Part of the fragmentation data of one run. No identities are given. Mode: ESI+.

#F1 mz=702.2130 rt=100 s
mz,intensity
68.930,64
91.058,97
299.061,100
359.028,85
401.081,83
594.801,79

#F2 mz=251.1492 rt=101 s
mz,intensity
135.081,2
149.045,12
167.055,100
169.035,5
191.091,2
209.102,24

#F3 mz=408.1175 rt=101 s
mz,intensity
73.048,27
91.058,100
161.896,11
342.994,22
344.976,38
359.029,75

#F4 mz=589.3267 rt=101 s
mz,intensity
59.061,100
65.977,52
80.080,51
98.858,46
115.968,58
122.055,46
186.218,52
293.982,50
391.661,48
403.981,59
509.472,56
570.347,52

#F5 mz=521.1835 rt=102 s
mz,intensity
59.061,100
73.059,7
91.058,8
164.027,6
194.978,6
223.065,11
225.043,8
299.061,20

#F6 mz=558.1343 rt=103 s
mz,intensity
61.979,2
73.048,19
91.058,100
186.217,4
404.940,16
418.996,10
436.664,3

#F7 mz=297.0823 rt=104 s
mz,intensity
73.048,10
81.030,2
82.068,2
91.058,21
225.042,13
265.022,4
266.999,18
281.051,36
283.030,100
285.008,4

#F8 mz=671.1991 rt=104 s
mz,intensity
58.949,14
59.061,100
211.002,13
212.029,14
290.289,17
299.130,15
340.324,14
422.926,15
533.531,14

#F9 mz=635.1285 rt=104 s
mz,intensity
108.976,68
147.025,64
194.113,68
304.758,72
339.937,73
373.153,76
635.128,100

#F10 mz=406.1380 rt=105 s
mz,intensity
51.252,88
71.518,84
86.746,99
110.344,89
127.503,90
157.873,93
281.166,100

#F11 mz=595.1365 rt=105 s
mz,intensity
59.061,100
89.919,51
134.153,53
299.061,83

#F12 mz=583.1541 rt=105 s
mz,intensity
54.939,18
66.937,19
91.058,100
177.909,23
186.033,21
186.928,23

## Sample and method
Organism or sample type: Homo sapiens
MS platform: Thermo Scientific Q Exactive Orbitrap
Run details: clinical group: secondary progressive multiple sclerosis; material: cerebrospinal fluid; time: run-in end (before transplantation); treatment: intracerebroventricular transplantation of allogeneic neural stem cells; method: lipidomics positive mode; time group: REND
Title: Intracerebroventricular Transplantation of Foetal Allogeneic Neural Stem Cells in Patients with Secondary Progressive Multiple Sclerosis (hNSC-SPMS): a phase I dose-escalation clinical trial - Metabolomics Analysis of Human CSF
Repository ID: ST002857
